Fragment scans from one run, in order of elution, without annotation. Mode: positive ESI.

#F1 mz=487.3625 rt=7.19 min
M/Z	RA
219.172	0.19
313.204	0.16
358.254	0.18
391.340	0.23
397.831	0.21
401.086	0.09
421.265	0.16
460.887	0.25
462.301	0.14
471.359	0.18
483.107	0.06
484.556	0.08
485.112	0.19
485.254	0.23
485.326	0.15
487.361	1.00

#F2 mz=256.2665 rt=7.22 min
M/Z	RA
83.085	0.98
113.092	0.65
114.950	0.67
123.117	0.70
149.127	1.00
149.144	0.96
167.140	0.65
169.071	0.33
181.160	0.56
189.978	0.28
237.218	0.56

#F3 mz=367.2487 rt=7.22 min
M/Z	RA
83.087	0.65
89.055	0.63
97.096	0.79
103.081	0.77
135.114	0.49
161.094	0.57
175.148	0.60
216.922	0.48
227.140	0.48
239.100	0.41
240.915	0.68
247.247	0.43
278.028	0.36
280.924	0.44
295.882	0.37
299.189	0.52
324.331	0.41
333.308	0.44
338.663	0.55
365.147	0.81
365.273	1.00

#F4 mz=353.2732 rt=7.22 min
M/Z	RA
98.049	0.12
99.058	0.11
101.058	0.10
105.876	0.15
111.119	0.12
128.110	0.11
139.145	0.09
152.097	0.15
158.960	0.09
163.168	0.11
167.145	0.11
170.174	0.10
177.164	0.11
225.222	0.09
247.244	0.11
275.840	0.09
291.187	0.09
296.303	0.12
303.302	0.13
313.293	0.12
321.305	0.09
331.302	0.15
332.305	0.12
334.314	0.10
335.289	0.11
338.344	1.00
351.257	0.15
351.341	0.20

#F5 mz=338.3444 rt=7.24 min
M/Z	RA
83.090	0.52
107.084	0.69
114.087	0.53
125.131	0.86
149.137	0.55
191.181	0.84
192.186	0.59
193.960	0.57
198.185	0.88
205.192	1.00
226.211	0.55
271.108	0.74
279.280	0.74
300.160	0.69
303.297	0.55
312.109	0.95
315.188	0.78
320.328	0.76
321.317	0.69
321.358	0.98
336.259	0.71

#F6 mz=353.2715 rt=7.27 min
M/Z	RA
79.024	0.10
86.099	0.15
90.978	0.10
107.083	0.13
109.120	0.12
114.093	0.14
117.071	0.10
135.115	0.12
152.073	0.15
179.177	0.13
184.169	0.14
202.020	0.12
265.262	0.11
309.267	0.13
312.085	0.10
312.883	0.10
313.177	0.48
314.179	0.20
321.317	0.34
322.026	0.13
329.156	0.13
331.298	0.17
332.299	0.10
334.151	0.14
336.303	0.11
338.342	1.00
351.337	0.11
353.267	0.84

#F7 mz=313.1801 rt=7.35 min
M/Z	RA
86.061	0.04
107.966	0.04
109.066	0.05
115.077	0.04
125.133	0.04
135.044	0.24
136.046	0.05
161.096	0.27
162.099	0.15
162.120	0.04
177.016	0.04
177.054	0.08
199.883	0.05
203.115	0.04
204.063	0.04
204.140	0.05
256.113	0.05
284.184	0.04
291.686	0.05
295.271	0.04
296.163	0.04
297.321	0.04
311.164	1.00
313.177	0.89

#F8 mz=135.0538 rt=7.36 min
M/Z	RA
103.953	0.35
115.880	0.11
115.964	0.15
133.078	0.14
135.054	1.00

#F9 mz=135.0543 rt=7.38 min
M/Z	RA
117.962	0.25
135.051	1.00

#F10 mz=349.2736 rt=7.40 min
M/Z	RA
95.085	0.17
107.015	0.02
130.999	0.11
142.941	0.12
196.097	0.16
196.163	0.03
214.268	0.09
286.186	0.12
288.932	0.14
289.865	0.11
295.192	0.17
295.264	0.16
309.211	0.11
310.135	0.10
333.276	0.12
334.213	0.10
334.315	0.10
347.123	0.21
347.212	0.12
349.271	1.00

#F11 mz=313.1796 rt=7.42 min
M/Z	RA
99.116	0.10
107.964	0.11
122.113	0.09
135.051	0.12
135.121	0.13
140.151	0.05
152.041	0.11
159.189	0.05
161.102	0.24
162.105	0.11
176.155	0.10
225.208	0.16
227.092	0.14
259.217	0.11
263.160	0.10
275.164	0.06
285.924	0.11
297.290	0.18
303.225	0.09
303.734	0.15
309.361	0.10
310.009	0.13
310.205	0.10
310.671	0.06
311.166	0.49
311.228	0.10
313.177	1.00

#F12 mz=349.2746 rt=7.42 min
M/Z	RA
130.998	0.07
174.052	0.08
176.049	0.01
215.057	0.06
228.088	0.02
236.867	0.11
252.011	0.01
265.061	0.01
268.866	0.06
271.052	0.07
276.836	0.07
299.193	0.07
304.185	0.08
307.960	0.07
308.107	0.04
313.214	0.07
320.123	0.12
331.119	0.05
345.968	0.05
349.273	1.00

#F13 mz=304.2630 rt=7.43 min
M/Z	RA
193.089	0.40
204.111	0.37
259.140	0.22
304.267	1.00

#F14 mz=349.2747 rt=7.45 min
M/Z	RA
115.977	0.03
133.083	0.07
146.858	0.07
153.090	0.05
161.064	0.06
163.150	0.06
181.059	0.07
212.899	0.05
217.022	0.06
223.207	0.06
250.187	0.09
264.136	0.11
267.134	0.01
280.262	0.06
283.133	0.10
286.075	0.03
289.148	0.06
292.210	0.07
300.199	0.02
301.845	0.08
303.014	0.03
304.171	0.10
304.956	0.03
328.216	0.06
346.001	0.04
349.271	1.00

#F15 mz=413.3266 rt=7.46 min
M/Z	RA
121.030	0.07
182.988	0.08
219.210	0.10
253.036	0.07
259.047	0.06
262.919	0.06
267.063	0.10
296.218	0.10
299.197	0.06
301.051	0.04
313.179	0.06
331.010	0.11
344.985	0.10
350.347	0.10
368.226	0.10
369.127	0.07
371.163	0.07
371.270	0.06
373.946	0.08
379.052	0.07
391.021	0.06
391.784	0.10
394.304	0.07
411.216	0.13
411.263	0.05
411.337	0.04
411.392	0.07
413.322	1.00

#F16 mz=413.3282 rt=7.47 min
M/Z	RA
83.020	0.04
127.110	0.08
136.949	0.05
143.103	0.04
161.056	0.07
269.150	0.07
271.049	0.05
301.154	0.05
303.076	0.06
304.262	0.04
327.074	0.04
328.068	0.03
336.964	0.10
337.205	0.05
349.331	0.06
353.302	0.06
369.121	0.07
375.725	0.06
383.257	0.06
385.316	0.04
398.394	0.06
400.481	0.07
411.214	0.04
411.243	0.08
411.279	0.05
411.368	0.07
413.325	1.00

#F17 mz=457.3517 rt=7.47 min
M/Z	RA
124.119	0.05
151.111	0.09
174.940	0.05
191.173	0.07
203.096	0.07
214.018	0.06
239.233	0.07
245.241	0.07
271.043	0.06
273.267	0.07
297.082	0.08
304.754	0.05
311.313	0.05
313.274	0.06
313.901	0.04
325.217	0.07
347.271	0.07
369.261	0.06
371.136	0.05
432.338	0.06
432.938	0.08
435.138	0.05
454.436	0.05
455.166	0.07
455.341	0.08
455.349	0.05
455.751	0.10
457.352	1.00

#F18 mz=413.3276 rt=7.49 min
M/Z	RA
82.028	0.08
97.103	0.08
136.921	0.11
142.934	0.06
161.145	0.08
182.967	0.09
221.028	0.04
225.163	0.09
234.918	0.08
313.176	0.07
319.775	0.06
321.203	0.07
325.207	0.06
338.324	0.03
338.350	0.05
365.134	0.08
377.316	0.09
383.012	0.05
388.101	0.07
397.326	0.05
400.115	0.06
405.860	0.06
408.702	0.07
411.190	0.05
411.217	0.09
411.320	0.07
411.378	0.14
413.327	1.00

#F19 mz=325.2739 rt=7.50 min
M/Z	RA
104.061	0.10
113.071	0.13
113.107	0.05
147.116	0.11
179.180	0.13
189.160	0.12
191.179	0.11
207.166	0.09
214.018	0.15
227.215	0.08
245.229	0.15
279.198	0.08
285.275	0.12
292.778	0.08
296.808	0.08
299.190	0.14
303.257	0.14
309.082	0.10
309.280	0.12
310.325	0.18
312.033	0.13
323.248	0.10
325.273	1.00

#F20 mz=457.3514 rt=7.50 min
M/Z	RA
99.053	0.09
185.082	0.08
189.013	0.11
219.211	0.08
224.203	0.13
242.920	0.07
261.074	0.10
285.235	0.07
295.196	0.11
313.263	0.15
318.208	0.10
321.199	0.10
371.873	0.13
382.269	0.09
382.312	0.09
393.274	0.10
411.159	0.07
414.270	0.04
423.289	0.09
436.222	0.08
441.322	0.07
441.405	0.12
455.192	0.11
455.347	0.17
457.349	1.00

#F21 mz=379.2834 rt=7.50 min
M/Z	RA
99.082	0.51
113.139	0.87
149.055	0.64
158.963	0.60
187.027	0.66
197.182	1.00
202.034	0.77
209.935	0.98
227.884	0.70
232.077	0.72
250.087	0.92
264.926	0.75
315.179	0.15
336.278	0.74
339.192	0.60

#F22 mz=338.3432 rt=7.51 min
M/Z	RA
98.095	0.24
109.110	0.28
114.093	0.24
126.135	0.23
128.004	0.18
130.971	0.28
139.111	0.09
156.145	0.35
158.152	0.04
189.842	0.21
219.055	0.31
227.143	0.23
237.216	0.20
270.987	0.17
278.235	0.29
301.341	0.27
302.046	0.04
313.909	0.25
314.960	0.26
319.181	0.25
338.346	1.00

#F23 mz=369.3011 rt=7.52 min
M/Z	RA
144.814	0.10
151.072	0.10
186.976	0.06
203.136	0.03
237.097	0.10
246.798	0.05
250.153	0.06
257.217	0.07
299.194	0.09
313.190	0.07
317.195	0.06
321.128	0.09
321.203	0.07
323.696	0.05
367.286	0.10
369.300	1.00

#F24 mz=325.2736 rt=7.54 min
M/Z	RA
181.176	0.16
201.187	0.18
222.097	0.28
236.833	0.14
263.235	0.15
272.925	0.16
290.285	0.23
301.886	0.21
317.194	0.17
318.271	0.12
325.271	1.00

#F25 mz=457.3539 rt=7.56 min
M/Z	RA
107.963	0.82
289.178	0.57
291.740	0.93
301.143	0.57
315.887	0.46
339.242	0.79
344.120	0.70
353.267	1.00
357.282	0.50
363.789	0.27
367.825	0.54
370.239	0.98
389.350	0.75
401.344	0.39
426.329	0.66
434.258	0.48
453.109	0.18
455.332	0.66

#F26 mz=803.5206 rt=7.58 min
M/Z	RA
120.861	0.19
178.092	0.30
226.954	0.19
226.978	0.18
243.946	0.26
284.268	0.23
285.023	0.22
310.874	0.23
406.320	0.23
407.307	0.25
409.324	0.19
425.303	0.21
449.286	0.19
454.838	0.20
458.791	0.19
460.864	0.17
581.042	0.34
621.399	0.19
629.072	0.27
677.121	0.18
694.333	0.28
707.460	0.18
728.537	0.27
745.317	0.39
769.807	0.20
773.968	0.31
790.500	0.35
803.512	1.00

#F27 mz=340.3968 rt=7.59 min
M/Z	RA
129.093	0.11
184.889	0.11
196.924	0.11
203.101	0.08
214.900	0.07
226.220	0.05
232.185	0.05
279.253	0.09
301.150	0.05
322.322	0.07
332.314	0.10
338.330	0.11
340.396	1.00

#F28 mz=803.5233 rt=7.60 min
M/Z	RA
90.974	0.48
146.090	0.60
203.024	0.41
226.941	0.41
287.138	0.36
322.872	0.44
363.933	0.57
379.275	0.45
394.872	1.00
400.862	0.51
406.320	0.40
416.721	0.56
418.338	0.49
420.334	0.45
425.268	0.56
437.867	0.45
448.342	0.43
552.281	0.39
557.782	0.36
714.832	0.47
719.999	0.39
738.480	0.45
761.190	0.67
776.803	0.42
783.542	0.48
800.383	0.48
800.558	0.37
801.655	0.52

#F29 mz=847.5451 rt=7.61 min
M/Z	RA
158.965	0.18
184.884	0.18
210.113	0.21
373.254	0.17
391.729	0.34
404.914	0.18
406.320	0.20
463.267	0.16
466.367	0.17
492.869	0.18
497.339	0.17
543.372	0.19
562.787	0.19
591.326	0.21
650.711	0.16
709.292	0.21
727.561	0.30
738.384	0.16
784.111	0.16
790.411	0.15
793.820	0.16
805.840	0.16
834.702	0.15
835.616	0.18
843.395	0.24
844.799	0.19
844.892	0.17
847.538	1.00

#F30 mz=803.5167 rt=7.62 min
M/Z	RA
132.991	0.07
158.978	0.10
185.006	0.07
226.955	0.08
259.085	0.08
284.311	0.07
333.152	0.08
381.254	0.07
406.794	0.08
425.283	0.11
426.297	0.08
447.820	0.07
462.245	0.07
497.347	0.07
505.301	0.12
547.269	0.12
684.142	0.08
740.569	0.07
755.615	0.09
758.740	0.10
759.425	0.08
761.235	0.09
764.151	0.14
766.837	0.12
799.563	0.09
800.851	0.08
801.668	0.07
803.515	1.00

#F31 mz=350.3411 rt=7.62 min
M/Z	RA
97.098	0.24
133.887	0.23
137.061	0.22
210.185	0.28
281.949	0.23
285.913	0.24
288.928	0.22
303.301	0.23
322.126	0.32
322.322	0.30
325.217	0.22
331.314	0.42
350.339	1.00

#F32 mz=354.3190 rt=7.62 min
M/Z	RA
77.028	0.40
89.040	0.34
95.015	0.29
97.046	0.37
99.066	0.36
101.056	0.28
131.089	0.39
142.120	0.45
147.072	0.34
154.803	0.46
183.004	0.26
211.167	0.34
220.930	0.27
241.039	0.36
245.060	0.40
264.123	0.45
283.239	0.24
288.124	0.35
313.207	0.59
313.292	0.70
314.211	0.34
321.316	0.31
326.215	0.33
331.304	0.34
332.299	0.29
338.338	0.55
349.283	0.35
354.323	1.00

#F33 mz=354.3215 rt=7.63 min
M/Z	RA
103.057	0.27
117.071	0.24
118.059	0.31
118.076	0.24
131.087	0.20
170.151	0.12
172.035	0.36
195.067	0.20
221.910	0.04
293.261	0.22
295.284	0.26
309.799	0.32
311.323	0.27
311.720	0.42
313.214	0.20
313.292	0.28
313.316	0.36
321.312	0.22
327.880	0.20
329.283	0.10
331.300	0.56
332.299	0.24
332.326	0.27
333.312	0.20
338.334	0.58
352.348	0.21
354.325	1.00

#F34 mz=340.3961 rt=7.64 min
M/Z	RA
84.994	0.10
114.103	0.17
153.120	0.10
274.940	0.14
280.012	0.09
294.198	0.13
301.140	0.12
303.297	0.13
319.671	0.10
331.220	0.14
334.140	0.04
336.894	0.09
338.104	0.07
338.239	0.13
338.320	0.11
340.393	1.00

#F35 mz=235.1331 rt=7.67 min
M/Z	RA
90.978	0.19
142.091	0.05
189.951	0.41
193.006	0.48
208.870	0.50
222.126	0.34
225.136	0.35
235.129	1.00

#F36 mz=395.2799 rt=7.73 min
M/Z	RA
137.131	0.31
140.003	0.23
160.005	0.17
160.991	0.26
169.022	0.05
177.226	0.08
187.980	0.16
229.171	0.17
258.855	0.21
260.965	0.03
267.876	0.12
290.221	0.12
313.173	0.25
332.202	0.24
349.196	0.25
350.341	0.23
351.360	0.21
361.245	0.18
372.210	0.08
393.230	0.21
393.318	0.24
395.278	1.00

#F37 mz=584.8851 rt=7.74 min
M/Z	RA
93.036	0.33
107.015	0.08
236.179	0.28
279.201	0.35
298.159	0.09
309.110	0.27
327.334	0.27
383.109	0.04
412.135	0.16
412.373	0.26
516.219	0.27
543.322	0.30
573.897	0.18
578.298	0.16
581.521	0.31
582.044	0.07
582.433	0.35
582.798	0.17
582.841	0.21
583.321	0.14
583.355	0.10
584.891	1.00

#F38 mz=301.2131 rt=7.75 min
M/Z	RA
77.014	0.11
153.058	0.15
197.192	0.04
239.239	0.16
240.250	0.18
257.251	0.12
258.251	0.25
276.257	0.14
296.345	0.14
297.682	0.10
299.183	0.08
301.211	1.00

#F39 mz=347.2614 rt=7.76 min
M/Z	RA
97.099	0.38
266.913	0.43
301.216	0.31
347.265	1.00

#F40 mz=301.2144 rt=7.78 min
M/Z	RA
143.143	0.34
146.131	0.35
187.087	0.35
226.215	0.28
227.074	0.10
240.234	0.22
258.129	0.25
258.251	0.28
276.254	0.26
287.146	0.37
301.210	1.00

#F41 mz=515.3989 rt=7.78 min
M/Z	RA
80.053	0.20
97.101	0.13
106.073	0.15
156.948	0.11
165.130	0.16
165.169	0.18
179.044	0.21
196.166	0.07
231.129	0.14
235.129	0.07
239.237	0.14
241.036	0.05
257.246	0.09
285.215	0.15
290.146	0.11
313.214	0.15
321.288	0.05
333.316	0.17
447.375	0.06
448.335	0.13
449.139	0.16
449.789	0.08
453.318	0.10
468.333	0.21
508.920	0.14
511.886	0.07
515.393	1.00

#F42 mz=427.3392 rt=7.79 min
M/Z	RA
115.074	0.13
214.921	0.11
274.027	0.10
311.296	0.10
315.196	0.13
315.312	0.08
317.244	0.10
319.302	0.04
336.326	0.12
345.939	0.04
378.789	0.05
379.366	0.07
385.308	0.12
386.238	0.06
402.793	0.13
404.851	0.03
425.285	0.23
427.341	1.00

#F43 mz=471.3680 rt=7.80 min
M/Z	RA
135.003	0.20
135.022	0.08
146.090	0.16
169.211	0.11
209.779	0.20
227.065	0.16
348.325	0.17
355.117	0.09
375.201	0.10
401.261	0.16
401.293	0.05
406.335	0.14
407.336	0.11
423.268	0.11
427.238	0.11
451.363	0.09
452.717	0.06
467.064	0.10
468.290	0.13
469.300	0.15
469.349	0.12
471.368	1.00

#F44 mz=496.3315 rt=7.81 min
M/Z	RA
99.114	0.49
125.058	0.66
127.148	0.74
158.968	0.66
166.090	0.74
184.895	0.37
221.188	0.49
225.253	0.49
226.950	1.00
264.818	0.38
271.177	0.72
282.183	0.68
287.173	0.49
289.165	0.63
331.177	0.72
331.202	0.37
342.212	0.42
362.914	0.74
365.058	0.49
395.315	0.49
412.316	0.35
431.173	0.71
474.326	0.55
485.843	0.65
489.674	0.43
493.329	0.51
494.230	0.71
494.403	0.46

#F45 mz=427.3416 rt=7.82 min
M/Z	RA
90.980	0.16
107.966	0.11
141.045	0.17
158.960	0.13
220.945	0.09
225.157	0.09
244.202	0.11
270.918	0.18
296.194	0.09
296.338	0.15
323.062	0.05
338.341	0.21
339.341	0.10
341.220	0.16
389.265	0.09
393.802	0.07
403.344	0.07
405.247	0.12
425.123	0.08
425.291	0.09
425.357	0.12
425.488	0.14
427.341	1.00

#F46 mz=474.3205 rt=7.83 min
M/Z	RA
97.106	0.20
210.183	0.13
223.129	0.14
249.090	0.13
295.206	0.19
341.312	0.18
352.297	0.19
374.296	0.21
397.339	0.14
406.329	0.18
407.332	0.08
407.380	0.16
463.306	0.15
463.829	0.12
471.360	0.51
471.912	0.13
472.266	0.13
472.325	0.26
472.375	0.24
472.772	0.17
474.316	1.00

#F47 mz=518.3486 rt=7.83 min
M/Z	RA
136.112	0.10
157.098	0.07
158.960	0.08
162.007	0.11
177.128	0.06
210.108	0.14
221.134	0.14
226.963	0.12
246.189	0.09
310.139	0.06
333.312	0.07
371.270	0.10
395.216	0.09
395.276	0.09
403.100	0.07
441.359	0.07
456.295	0.08
461.305	0.07
467.812	0.09
482.801	0.10
501.339	0.10
515.393	0.07
515.618	0.05
515.867	0.06
516.358	0.07
516.399	0.10
516.843	0.12
518.344	1.00

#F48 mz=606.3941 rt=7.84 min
M/Z	RA
90.974	0.16
168.111	0.18
175.145	0.19
224.164	0.19
226.951	0.25
281.095	0.15
309.274	0.17
327.218	0.20
334.737	0.16
336.920	0.19
357.241	0.18
406.331	0.21
417.055	0.25
538.455	0.15
549.435	0.23
558.394	0.17
569.341	0.15
583.374	0.19
583.850	0.15
603.443	0.41
603.836	0.25
604.100	0.20
604.345	0.23
604.416	0.41
604.433	0.15
604.448	0.16
604.888	0.16
606.402	1.00

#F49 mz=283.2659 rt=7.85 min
M/Z	RA
78.011	0.38
101.056	0.32
101.094	0.34
107.085	0.53
123.119	0.63
125.091	0.45
125.127	0.47
126.103	0.56
135.110	0.55
139.115	0.34
153.127	0.50
163.145	0.45
167.186	0.46
172.004	0.64
181.158	0.82
185.152	0.44
191.176	0.41
196.180	0.46
199.203	0.38
213.186	0.34
223.213	0.37
227.206	0.40
245.892	0.45
247.238	0.33
248.241	0.50
256.015	0.47
265.263	1.00
283.270	0.92

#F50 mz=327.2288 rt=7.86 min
M/Z	RA
122.104	0.35
123.120	0.39
144.111	0.25
147.123	0.26
191.179	0.14
248.162	0.23
265.262	0.28
284.291	0.24
285.275	0.26
325.246	0.14
327.227	1.00

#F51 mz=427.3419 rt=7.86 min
M/Z	RA
133.083	0.16
161.031	0.13
170.152	0.08
191.181	0.17
212.203	0.16
226.945	0.13
271.118	0.22
301.220	0.14
310.293	0.14
331.307	0.15
338.340	0.15
339.367	0.17
340.695	0.04
373.104	0.14
382.331	0.14
384.348	0.10
400.333	0.12
413.140	0.09
423.305	0.08
425.294	0.26
425.329	0.15
425.369	0.07
427.337	1.00

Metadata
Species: Homo sapiens
MS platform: maXis
Study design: Skin molecules were sampled by swabbing the hands of volunteers and their mobile phones to test whether traces of a person can be detected on objects. Runs cover several hand samples per volunteer plus one phone sample.
Sample: clinical group: healthy; extract: ethanol-water (1:1); material: hand skin swab; method: C18 reverse phase, ESI positive, maXis
Project: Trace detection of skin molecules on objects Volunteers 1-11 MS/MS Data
